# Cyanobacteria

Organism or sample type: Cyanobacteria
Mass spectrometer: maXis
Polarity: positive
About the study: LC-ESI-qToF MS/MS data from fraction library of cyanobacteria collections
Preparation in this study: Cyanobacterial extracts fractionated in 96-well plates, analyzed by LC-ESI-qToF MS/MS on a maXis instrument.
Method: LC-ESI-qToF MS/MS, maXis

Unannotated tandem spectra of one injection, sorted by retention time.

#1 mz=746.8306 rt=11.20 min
{"productMz": [709.3826, 710.3821, 711.3788, 693.3483, 226.9520, 716.4380, 442.3031, 456.8369, 694.3477, 268.8535, 694.1525, 592.8093, 338.2061, 689.5244, 728.5829, 569.0488, 677.5244, 200.9451], "RelativeIntensity": [999, 454, 223, 114, 96, 76, 69, 61, 61, 60, 58, 55, 52, 50, 50, 49, 49, 47]}

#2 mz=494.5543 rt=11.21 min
{"productMz": [226.9526, 362.9266, 492.5508, 242.2881, 158.9634, 294.9377, 270.3099, 430.9148, 388.3208, 389.3250, 453.7977, 78.9582, 455.3209, 409.7727, 453.3390, 309.7964, 237.1509, 328.7580], "RelativeIntensity": [999, 286, 266, 229, 209, 170, 167, 159, 153, 153, 153, 147, 142, 136, 133, 127, 122, 122]}

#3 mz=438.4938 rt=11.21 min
{"productMz": [371.1571, 214.2540, 216.9178, 406.2146, 177.8757, 259.2049, 398.3024, 371.1955, 158.9642, 199.1397, 346.7985, 234.9033, 268.2228, 186.2214, 215.9690, 280.8433, 435.3671, 435.3380], "RelativeIntensity": [999, 906, 686, 651, 616, 581, 581, 558, 534, 534, 523, 511, 511, 488, 488, 476, 476, 441]}

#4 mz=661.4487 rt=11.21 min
{"productMz": [349.1995, 456.8539, 226.9501, 320.8598, 659.4299, 405.2257, 457.8549, 252.8737, 514.0770, 350.2029, 230.9300, 576.3962, 231.1966, 330.1598, 420.2544, 162.9414, 189.0494, 322.7264], "RelativeIntensity": [999, 607, 592, 511, 503, 466, 444, 407, 392, 377, 370, 370, 363, 363, 355, 348, 348, 348]}

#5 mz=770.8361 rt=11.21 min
{"productMz": [226.9504, 430.9133, 498.8998, 566.8896, 158.9619, 227.9512, 362.9261, 634.8829, 702.8780, 441.3013, 767.4894, 228.9552, 767.3460, 222.1584, 79.9037, 473.0624, 499.8969, 739.8897], "RelativeIntensity": [999, 521, 501, 358, 334, 220, 214, 183, 179, 135, 129, 116, 116, 113, 111, 100, 100, 96]}

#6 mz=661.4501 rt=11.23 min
{"productMz": [349.2861, 227.0109, 456.9571, 592.9740, 363.0168, 659.6517, 252.9433, 405.3319, 524.9665, 659.6283, 350.2944, 388.9435, 659.6938, 642.2295, 473.3592, 314.3513, 657.7922, 161.0087], "RelativeIntensity": [999, 491, 357, 351, 303, 303, 252, 252, 249, 249, 233, 220, 211, 201, 198, 191, 191, 182]}

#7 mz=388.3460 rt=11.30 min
{"productMz": [253.0057, 149.1041, 185.9906, 318.2773, 233.2859, 292.3418, 128.1686, 192.1417, 230.7839, 122.1573, 254.0046, 292.2805, 386.3611, 251.0799, 184.9784, 251.0105, 362.8694, 274.9975], "RelativeIntensity": [999, 537, 537, 516, 483, 483, 473, 473, 473, 462, 451, 451, 451, 440, 430, 419, 408, 398]}

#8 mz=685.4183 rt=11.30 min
{"productMz": [227.0688, 635.2030, 159.0499, 333.3193, 275.1923, 321.0146, 264.2651, 373.3278, 415.5099, 664.9426, 682.7986, 271.2760, 275.2848, 648.7675, 385.3638, 615.7366, 277.3068, 497.5361], "RelativeIntensity": [999, 692, 648, 648, 571, 538, 505, 494, 494, 494, 494, 483, 483, 472, 461, 461, 450, 450]}

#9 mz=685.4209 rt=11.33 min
{"productMz": [227.0690, 263.2610, 363.1139, 448.1220, 549.7679, 243.0533, 557.1448, 353.3378, 683.7717, 595.7921, 666.9003, 523.8730, 165.1434, 367.0877, 557.6948, 93.9822, 465.1090, 441.3622], "RelativeIntensity": [999, 826, 772, 581, 509, 490, 490, 472, 472, 454, 454, 427, 418, 418, 418, 409, 409, 400]}

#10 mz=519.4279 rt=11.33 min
{"productMz": [217.0322, 436.2117, 463.5688, 456.8419, 394.7735, 467.7792, 221.2335, 184.9810, 219.0240, 454.3389, 432.4566, 441.5212, 507.5023, 251.1810, 267.3033, 433.1483, 108.0180, 324.3408], "RelativeIntensity": [999, 953, 830, 815, 784, 784, 753, 737, 691, 691, 676, 661, 661, 645, 645, 645, 630, 568]}

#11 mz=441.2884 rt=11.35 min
{"productMz": [438.7233, 439.7278, 175.1202, 173.1072, 175.1395, 413.5089, 439.1953, 159.0468, 280.3370, 439.0134, 171.0837, 329.3815, 135.1217, 351.3211, 229.0647, 286.9593, 406.4159, 305.0534], "RelativeIntensity": [999, 724, 92, 79, 77, 72, 66, 63, 62, 62, 61, 61, 60, 59, 57, 57, 57, 56]}

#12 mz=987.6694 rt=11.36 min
{"productMz": [441.5172, 569.6688, 227.0680, 442.5187, 984.2147, 570.6747, 363.1063, 499.1491, 881.8287, 238.2705, 522.8686, 527.6357, 741.9244, 384.1118, 435.3817, 785.1667, 572.6902, 159.0408], "RelativeIntensity": [999, 490, 406, 311, 172, 164, 151, 121, 107, 103, 103, 103, 103, 101, 101, 97, 93, 91]}

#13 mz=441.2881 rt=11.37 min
{"productMz": [438.7196, 439.7239, 159.0411, 372.3514, 371.3462, 315.3140, 439.5280, 411.7508, 194.2395, 307.0540, 175.1198, 438.0705, 239.0193, 305.1555, 254.2634, 381.8142, 191.0121, 227.0662], "RelativeIntensity": [999, 715, 88, 83, 82, 79, 71, 66, 59, 59, 58, 55, 53, 52, 51, 50, 47, 46]}

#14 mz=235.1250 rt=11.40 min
{"productMz": [122.1019, 135.1034, 159.0257, 196.0869, 233.1531, 136.1048, 147.9847, 170.1676, 165.1514, 232.1540], "RelativeIntensity": [999, 619, 619, 595, 559, 500, 464, 440, 428, 428]}

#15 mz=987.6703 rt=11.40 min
{"productMz": [441.4556, 569.5814, 227.0328, 570.5800, 985.0751, 442.4574, 438.6635, 499.0822, 986.0356, 243.0148, 569.6549, 431.0600, 985.9797, 720.1308, 440.6639, 984.0540, 489.1389, 494.7332], "RelativeIntensity": [999, 300, 246, 246, 194, 187, 181, 168, 155, 146, 146, 144, 131, 115, 113, 107, 104, 104]}

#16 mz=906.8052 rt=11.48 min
{"productMz": [226.9524, 770.8530, 702.8733, 634.8819, 158.9671, 294.9474, 566.8945, 362.9328, 430.9286, 227.9583, 498.9044, 904.5671, 903.5483, 609.2534, 620.3069, 226.9028, 180.0289, 838.8425], "RelativeIntensity": [999, 258, 223, 201, 199, 174, 164, 161, 146, 141, 141, 117, 111, 104, 102, 99, 90, 88]}

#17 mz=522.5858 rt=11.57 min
{"productMz": [520.6973, 520.8459, 227.0629, 522.5845, 313.3258, 492.1345, 480.7541, 307.8138, 375.1975, 521.0209, 310.0815, 477.2714, 515.8395, 245.0423, 318.6557, 434.3066, 472.1917, 219.0491], "RelativeIntensity": [999, 657, 505, 494, 360, 348, 331, 296, 296, 296, 290, 285, 285, 273, 273, 273, 273, 267]}

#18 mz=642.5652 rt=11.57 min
{"productMz": [159.0422, 640.7715, 227.0666, 213.2187, 109.1210, 488.4931, 301.3304, 201.0563, 226.7865, 529.4850, 365.1312, 437.3824, 501.5782, 399.1065, 365.3100, 639.4363, 639.7106, 205.1877], "RelativeIntensity": [999, 945, 917, 725, 711, 698, 616, 602, 602, 589, 575, 561, 561, 534, 520, 506, 506, 493]}

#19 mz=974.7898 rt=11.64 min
{"productMz": [227.0674, 431.1360, 703.2161, 363.1142, 567.1846, 839.2767, 159.0462, 771.2384, 635.2067, 907.2746, 569.6650, 494.8201, 499.1534, 721.7765, 482.8159, 772.2445, 909.3818, 873.2809], "RelativeIntensity": [999, 239, 234, 208, 205, 199, 197, 189, 118, 116, 107, 103, 100, 100, 92, 91, 91, 89]}

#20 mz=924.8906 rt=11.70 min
{"productMz": [494.8177, 495.8206, 227.0686, 923.0178, 187.1275, 159.0477, 431.1299, 363.1143, 533.5279, 922.0255, 219.0271, 441.5197, 595.5883, 496.8441, 922.4882, 593.5822, 800.7186, 459.5143], "RelativeIntensity": [999, 276, 217, 113, 112, 97, 91, 76, 74, 71, 69, 69, 69, 67, 65, 64, 64, 63]}

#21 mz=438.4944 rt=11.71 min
{"productMz": [419.4300, 281.3221, 413.4697, 391.9945, 432.5172, 436.4181, 293.6870, 253.0104, 200.9920, 285.2460, 312.2633, 355.1614, 371.3405, 194.8302, 207.2009, 315.3298, 401.9525], "RelativeIntensity": [999, 851, 819, 786, 704, 704, 688, 672, 639, 639, 639, 639, 622, 606, 606, 590, 590]}

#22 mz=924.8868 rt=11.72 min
{"productMz": [494.8139, 495.8222, 227.0677, 159.0439, 593.5383, 363.1102, 594.5777, 496.8182, 921.0115, 499.1557, 541.5204, 922.0129, 187.1294, 570.5500, 845.2035, 257.2430, 468.4452, 108.0239], "RelativeIntensity": [999, 341, 173, 162, 128, 119, 112, 88, 86, 80, 78, 78, 69, 69, 68, 67, 67, 66]}

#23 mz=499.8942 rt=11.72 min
{"productMz": [227.0673, 363.1086, 159.0447, 496.8199, 91.0265, 295.0883, 388.7665, 459.2051, 74.0026, 229.0745, 185.9791, 321.0325, 364.1285, 431.1244, 497.0595, 184.9894, 365.1115, 474.4280], "RelativeIntensity": [999, 260, 208, 114, 97, 97, 87, 72, 65, 63, 57, 57, 57, 56, 56, 54, 53, 53]}

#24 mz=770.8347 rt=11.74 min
{"productMz": [227.0652, 499.1602, 431.1293, 567.1711, 159.0432, 363.1116, 635.1939, 703.2007, 500.1474, 432.1331, 51.9893, 133.0505, 253.0094, 768.0699, 376.7490, 199.2563, 447.0111, 231.0940], "RelativeIntensity": [999, 444, 298, 248, 234, 219, 179, 104, 95, 80, 73, 66, 64, 64, 62, 61, 60, 58]}

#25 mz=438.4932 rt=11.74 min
{"productMz": [371.3442, 315.3092, 380.0932, 347.3728, 376.3511, 346.9647, 255.0138, 321.0245, 369.3697, 322.0192, 171.0845, 357.3284, 372.2336, 277.7162, 286.2782, 305.1332], "RelativeIntensity": [999, 732, 718, 661, 647, 633, 619, 591, 591, 577, 563, 549, 535, 521, 507, 492]}

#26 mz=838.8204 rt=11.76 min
{"productMz": [227.0635, 567.1688, 431.1269, 703.2013, 635.1814, 228.0682, 704.2083, 771.2358, 499.1477, 363.1008, 295.0834, 705.8918, 637.1938, 580.1756, 159.0452, 767.3433, 772.8904, 337.1017], "RelativeIntensity": [999, 750, 483, 299, 197, 155, 135, 116, 114, 111, 109, 109, 107, 103, 92, 92, 90, 88]}

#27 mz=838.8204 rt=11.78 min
{"productMz": [227.0631, 567.1682, 703.2108, 635.1858, 431.1335, 159.0419, 363.1031, 295.0851, 499.1471, 433.1312, 636.1906, 771.2328, 417.9992, 554.8408, 434.1534, 210.7760, 133.0540, 195.8937], "RelativeIntensity": [999, 706, 649, 450, 273, 233, 200, 131, 123, 118, 112, 112, 100, 99, 95, 92, 89, 84]}

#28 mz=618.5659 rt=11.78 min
{"productMz": [227.0684, 615.8748, 409.4547, 351.3778, 223.1592, 585.6602, 335.3748, 593.6031, 314.3317, 207.2042, 435.0997, 549.5308, 616.8802, 419.0338, 244.0562, 558.7917, 469.6643, 549.7383], "RelativeIntensity": [999, 811, 705, 647, 635, 576, 564, 552, 541, 529, 529, 506, 506, 459, 447, 447, 435, 435]}

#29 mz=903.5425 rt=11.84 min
{"productMz": [227.0629, 431.1214, 159.0400, 363.1064, 635.1913, 771.2308, 499.1506, 363.0616, 295.0876, 887.9872, 213.2519, 703.2080, 593.5759, 281.9171, 534.5367, 772.2316, 520.5092, 292.2254], "RelativeIntensity": [999, 436, 312, 292, 290, 206, 168, 154, 136, 134, 130, 130, 126, 124, 120, 118, 116, 112]}

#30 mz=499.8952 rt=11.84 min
{"productMz": [227.0642, 159.0434, 363.1098, 496.8238, 497.8329, 321.0201, 184.9815, 228.0652, 67.0239, 185.0064, 295.0817, 364.2424, 468.0352, 494.8018, 431.1342, 496.8722, 91.0206, 298.3183], "RelativeIntensity": [999, 319, 153, 110, 95, 91, 84, 82, 70, 66, 63, 60, 58, 56, 54, 53, 52, 52]}

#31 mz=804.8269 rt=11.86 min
{"productMz": [227.0634, 499.1451, 431.1212, 363.1062, 801.8986, 325.3469, 477.5747, 635.1863, 749.9364, 693.1157, 802.2256, 345.9012, 522.8461, 585.0228, 441.5145, 802.1693, 364.0950, 437.3981], "RelativeIntensity": [999, 341, 270, 182, 168, 137, 135, 119, 117, 115, 112, 110, 110, 105, 103, 103, 94, 94]}

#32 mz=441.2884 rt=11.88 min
{"productMz": [438.7173, 439.7230, 371.3455, 227.0663, 438.6764, 315.3127, 439.4931, 431.0683, 277.8799, 399.4609, 400.2054, 438.4908, 249.3158, 240.0234, 275.2179, 201.1900, 418.2150, 315.9646], "RelativeIntensity": [999, 913, 226, 143, 126, 121, 110, 102, 84, 84, 84, 84, 83, 79, 79, 78, 78, 76]}

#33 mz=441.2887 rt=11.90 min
{"productMz": [438.7185, 439.7201, 371.3432, 430.9665, 227.0698, 376.0098, 346.7670, 285.9442, 372.3526, 439.4893, 329.4055, 344.3244, 315.8706, 407.3439, 416.1264, 240.0528, 305.0455, 417.0976], "RelativeIntensity": [999, 933, 175, 159, 141, 136, 131, 128, 126, 126, 121, 118, 116, 110, 108, 105, 105, 103]}

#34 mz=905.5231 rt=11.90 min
{"productMz": [227.0617, 904.0016, 521.4825, 703.2224, 771.2308, 522.4818, 523.4871, 609.5586, 635.1781, 888.9544, 625.5648, 363.1052, 608.5568, 431.1201, 517.4605, 494.8131, 637.5753, 772.2222], "RelativeIntensity": [999, 471, 229, 228, 210, 208, 202, 189, 187, 182, 179, 178, 168, 152, 134, 126, 126, 126]}

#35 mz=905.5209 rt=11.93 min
{"productMz": [227.0599, 635.1847, 771.2239, 608.5496, 903.9932, 363.1001, 431.1216, 703.2051, 159.0376, 522.4760, 567.1526, 902.9882, 462.4241, 903.0866, 524.4747, 902.0767, 495.4725, 507.4492], "RelativeIntensity": [999, 536, 445, 358, 349, 333, 328, 328, 275, 238, 233, 213, 168, 166, 161, 161, 160, 158]}

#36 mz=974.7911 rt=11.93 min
{"productMz": [227.0599, 363.1011, 431.1201, 771.2342, 159.0384, 703.2007, 839.2284, 972.1610, 485.0508, 295.0757, 494.8013, 369.3650, 176.0878, 917.2390, 635.1732, 499.1439, 704.2952, 773.2209], "RelativeIntensity": [999, 428, 299, 280, 276, 247, 191, 189, 166, 143, 129, 123, 118, 112, 108, 106, 104, 104]}

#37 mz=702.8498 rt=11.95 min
{"productMz": [431.1260, 227.0634, 567.1656, 159.0429, 363.1049, 499.1485, 432.1285, 699.8864, 670.2845, 417.4398, 635.1750, 699.8363, 631.8931, 569.6562, 287.9917, 135.1213, 54.9274, 568.1583], "RelativeIntensity": [999, 838, 322, 249, 239, 193, 117, 79, 69, 67, 67, 65, 62, 58, 56, 51, 48, 48]}

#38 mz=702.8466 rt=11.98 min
{"productMz": [431.1252, 227.0617, 159.0421, 567.1647, 363.1060, 432.1242, 499.1409, 699.3221, 295.0796, 402.1252, 569.6560, 569.7321, 665.2782, 569.1762, 571.2537, 433.1300, 421.0962, 149.1254], "RelativeIntensity": [999, 749, 559, 310, 205, 148, 131, 117, 84, 82, 81, 78, 78, 77, 75, 74, 72, 71]}

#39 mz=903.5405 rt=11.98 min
{"productMz": [227.0620, 363.1031, 635.1854, 703.2093, 625.5699, 537.5143, 499.1422, 626.5692, 522.4835, 566.5145, 431.1204, 567.1693, 538.5148, 886.9948, 463.4266, 494.4811, 521.5134, 521.4791], "RelativeIntensity": [999, 508, 405, 376, 363, 331, 276, 271, 251, 242, 211, 208, 204, 170, 164, 161, 159, 148]}

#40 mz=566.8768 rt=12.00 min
{"productMz": [227.0624, 363.1043, 431.1295, 159.0427, 295.0813, 492.8103, 92.9433, 464.0846, 233.0756, 293.1071, 183.2097, 244.7564, 364.1074, 161.0473, 296.0869, 499.1241, 564.8817, 564.8140], "RelativeIntensity": [999, 416, 399, 350, 116, 84, 77, 73, 71, 70, 69, 69, 69, 67, 64, 64, 64, 60]}

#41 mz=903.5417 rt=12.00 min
{"productMz": [227.0617, 635.1876, 363.1053, 625.5751, 538.5149, 537.5121, 703.2134, 503.4945, 902.0114, 565.5229, 566.5337, 159.0430, 567.1541, 626.5786, 771.2320, 540.5331, 581.5630, 521.5045], "RelativeIntensity": [999, 443, 415, 330, 272, 246, 232, 191, 179, 178, 176, 164, 163, 161, 159, 136, 129, 128]}

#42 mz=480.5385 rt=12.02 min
{"productMz": [441.4049, 442.4241, 317.0583, 345.9792, 438.4655, 227.2165, 477.4192, 180.1265, 439.4230, 439.3727, 478.5333, 364.7751, 182.0257, 301.2941, 449.7508, 443.4214], "RelativeIntensity": [999, 401, 381, 333, 320, 306, 299, 292, 292, 285, 272, 265, 258, 258, 258, 252]}

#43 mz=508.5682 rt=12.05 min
{"productMz": [441.4140, 228.0132, 495.5164, 506.4620, 443.4027, 252.9418, 442.4046, 195.2301, 227.0089, 236.1831, 371.2483, 159.0033, 372.2577, 454.9583, 506.6618], "RelativeIntensity": [999, 733, 706, 626, 533, 520, 520, 506, 506, 493, 493, 479, 466, 466, 320]}

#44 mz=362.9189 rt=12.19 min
{"productMz": [227.0664, 159.0439, 160.0437, 360.4319, 308.7419, 257.1065, 145.0741, 274.6938, 228.0798, 361.3463, 46.0566, 227.1537], "RelativeIntensity": [999, 614, 119, 119, 85, 79, 77, 77, 69, 69, 64, 59]}

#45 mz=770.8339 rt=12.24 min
{"productMz": [227.0612, 431.1240, 500.1491, 159.0419, 499.1490, 635.1876, 116.8704, 228.0629, 567.1588, 181.2145, 752.8970, 295.0838, 766.8643, 184.9780, 363.1068, 299.0628, 568.1815, 461.5164], "RelativeIntensity": [999, 300, 223, 187, 149, 140, 123, 121, 116, 106, 106, 100, 95, 85, 83, 81, 80, 78]}

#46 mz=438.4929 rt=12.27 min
{"productMz": [304.1193, 373.3462, 305.1270, 159.0431, 175.0358, 199.2269, 315.2993, 368.1999, 371.3374], "RelativeIntensity": [999, 879, 839, 779, 779, 759, 759, 740, 559]}

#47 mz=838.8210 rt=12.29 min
{"productMz": [227.0624, 567.1660, 431.1259, 703.2068, 635.1854, 771.2250, 363.1016, 499.1419, 159.0413, 295.0829, 568.1657, 173.1613, 343.7190, 456.0796, 569.1667, 704.2085, 306.3266, 599.7078], "RelativeIntensity": [999, 488, 379, 333, 302, 240, 158, 153, 150, 122, 118, 116, 104, 90, 90, 90, 88, 87]}

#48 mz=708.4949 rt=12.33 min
{"productMz": [495.5107, 663.7850, 551.6061, 439.4273, 664.7877, 552.6056, 496.5150, 497.5187, 607.6938, 608.7029, 159.0439, 706.9296, 227.0666, 688.8319, 639.7028, 491.6750, 665.7817, 665.1694], "RelativeIntensity": [999, 864, 826, 505, 392, 295, 236, 159, 149, 138, 130, 120, 113, 95, 92, 90, 90, 87]}

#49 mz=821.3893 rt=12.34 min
{"productMz": [685.7762, 686.7819, 159.0423, 227.0641, 687.7800, 194.0439, 161.1901, 458.0695, 499.1596, 163.2038, 160.1959, 132.1770, 613.7860, 160.0473, 684.2517, 568.1681, 686.0861, 706.0406], "RelativeIntensity": [999, 446, 229, 175, 145, 86, 79, 72, 72, 70, 68, 65, 65, 63, 63, 61, 61, 61]}

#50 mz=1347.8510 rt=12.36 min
{"productMz": [685.7786, 686.7821, 687.7808, 227.0643, 431.1359, 1179.3925, 363.1060, 567.1797, 572.1819, 176.1426, 685.5873, 159.0468, 701.7603, 1000.7485, 293.0832, 578.8447, 385.3584, 499.1965], "RelativeIntensity": [999, 457, 215, 47, 46, 45, 43, 42, 40, 39, 37, 36, 35, 34, 33, 32, 31, 31]}

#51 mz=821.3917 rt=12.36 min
{"productMz": [685.7799, 686.7845, 227.0654, 567.1829, 158.1742, 162.2048, 161.1873, 516.1572, 473.1622, 449.1153, 762.4291, 251.8051, 687.7810, 201.0539, 337.2845, 257.0927, 688.7812, 749.8375], "RelativeIntensity": [999, 629, 348, 177, 168, 153, 146, 137, 106, 105, 101, 96, 92, 90, 90, 87, 85, 85]}

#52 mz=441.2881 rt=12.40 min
{"productMz": [439.7186, 438.7122, 406.4141, 175.1176, 391.3960, 353.8413, 433.4559, 439.5143, 149.1488, 227.0668, 403.3935, 173.0608, 371.3971, 239.0162, 371.3439, 315.3024], "RelativeIntensity": [999, 640, 309, 264, 241, 224, 219, 219, 213, 213, 208, 202, 202, 196, 180, 163]}

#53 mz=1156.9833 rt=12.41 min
{"productMz": [494.8021, 495.8045, 227.0605, 496.8123, 771.2277, 228.0639, 363.0990, 499.1414, 159.0407, 1085.8700, 295.0844, 593.1308, 217.0192, 1113.2604, 433.3481, 847.1994, 1135.2291, 663.7603], "RelativeIntensity": [999, 560, 277, 180, 163, 129, 118, 112, 98, 98, 94, 89, 87, 87, 85, 85, 85, 82]}

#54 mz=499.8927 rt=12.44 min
{"productMz": [227.0636, 363.1035, 159.0411, 496.8154, 431.1178, 497.8109, 228.0654, 295.0829, 364.1031, 261.1495, 466.5397, 277.0697, 468.0202, 497.5581, 184.9843, 390.0728, 229.0650, 229.2850], "RelativeIntensity": [999, 282, 276, 190, 105, 102, 94, 72, 67, 66, 65, 60, 58, 54, 51, 51, 44, 44]}

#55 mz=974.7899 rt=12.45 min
{"productMz": [227.0628, 703.2078, 431.1235, 839.2570, 567.1658, 159.0393, 363.1040, 771.2407, 635.1940, 228.0704, 295.0823, 704.2340, 907.2737, 309.2850, 772.2517, 573.4351, 972.1849, 705.2186], "RelativeIntensity": [999, 500, 310, 302, 203, 181, 181, 156, 143, 128, 116, 109, 109, 108, 108, 107, 91, 88]}

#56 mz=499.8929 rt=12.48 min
{"productMz": [227.0620, 363.1034, 159.0413, 496.8110, 228.0697, 364.1053, 497.8013, 431.1210, 295.0875, 353.4352, 296.1573, 160.0475, 184.9835, 147.9485, 321.0366, 164.1871, 245.0543, 295.1167], "RelativeIntensity": [999, 173, 127, 123, 95, 70, 66, 65, 53, 43, 42, 39, 39, 38, 37, 36, 35, 35]}

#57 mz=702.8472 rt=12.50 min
{"productMz": [227.0616, 431.1227, 363.0970, 159.0418, 499.1417, 567.1622, 433.1327, 494.8054, 295.0834, 432.1292, 635.2159, 122.1521, 149.1685, 616.0754, 133.9061, 567.3323, 144.8195, 459.9915], "RelativeIntensity": [999, 947, 514, 383, 241, 228, 178, 123, 112, 111, 105, 85, 85, 85, 84, 82, 78, 76]}

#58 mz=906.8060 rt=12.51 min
{"productMz": [227.0607, 635.1796, 363.1034, 703.1995, 431.1189, 771.2278, 904.0010, 567.1630, 627.5743, 625.5762, 904.9935, 839.2461, 295.0805, 503.4852, 772.2078, 609.5223, 159.0412, 538.5179], "RelativeIntensity": [999, 378, 338, 317, 290, 267, 234, 219, 218, 200, 198, 183, 180, 165, 145, 140, 137, 137]}
